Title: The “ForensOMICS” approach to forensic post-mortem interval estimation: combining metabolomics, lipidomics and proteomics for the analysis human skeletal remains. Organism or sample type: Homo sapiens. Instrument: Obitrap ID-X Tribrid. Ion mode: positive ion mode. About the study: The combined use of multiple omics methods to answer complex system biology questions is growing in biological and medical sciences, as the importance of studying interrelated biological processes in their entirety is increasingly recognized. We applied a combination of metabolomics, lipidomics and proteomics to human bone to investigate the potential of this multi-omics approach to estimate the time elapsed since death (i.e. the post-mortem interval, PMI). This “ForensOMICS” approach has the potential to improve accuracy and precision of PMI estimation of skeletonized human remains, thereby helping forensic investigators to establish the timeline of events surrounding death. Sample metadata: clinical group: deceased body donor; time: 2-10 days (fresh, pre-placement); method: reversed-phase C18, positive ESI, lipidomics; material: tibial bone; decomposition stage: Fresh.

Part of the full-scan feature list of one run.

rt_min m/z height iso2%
7.43 731.607 7.4e7 12
7.43 753.589 3.6e6 11
7.44 760.586 2.5e7 12
7.45 810.602 2.0e6 -
7.47 946.770 3.1e6 -
7.52 918.739 1.7e6 -
7.55 757.623 5.1e6 12
7.55 783.638 3.5e6 16
7.56 972.786 5.0e6 -
7.56 944.755 4.2e6 -
7.61 809.654 3.8e6 17
7.62 786.602 1.1e7 18
7.72 582.510 2.3e6 -
7.73 583.578 2.9e6 -
7.73 942.740 1.8e6 -
7.74 538.520 1.1e8 8
7.74 520.510 6.7e7 7
7.74 560.502 9.4e6 -
7.74 1076.033 4.6e6 31
7.76 733.623 9.9e6 12
7.76 1098.014 3.1e6 -
7.76 610.185 2.0e6 43
7.76 594.510 2.3e6 14
7.79 608.526 8.2e6 9
7.79 970.770 2.4e6 -
7.80 614.484 3.8e6 -
7.85 564.536 3.3e6 10
7.87 964.781 8.3e6 25
7.87 992.809 1.9e6 -
7.87 948.785 1.9e6 -
7.88 990.797 5.0e6 -
7.88 745.623 3.1e6 10
7.91 773.539 2.0e6 23
7.92 680.481 1.9e8 11
7.92 685.436 6.8e6 13
7.92 720.591 1.8e6 12
7.93 663.455 2.4e8 11
7.93 617.515 1.9e6 -
7.93 527.436 1.7e6 -
7.94 634.541 2.5e7 10
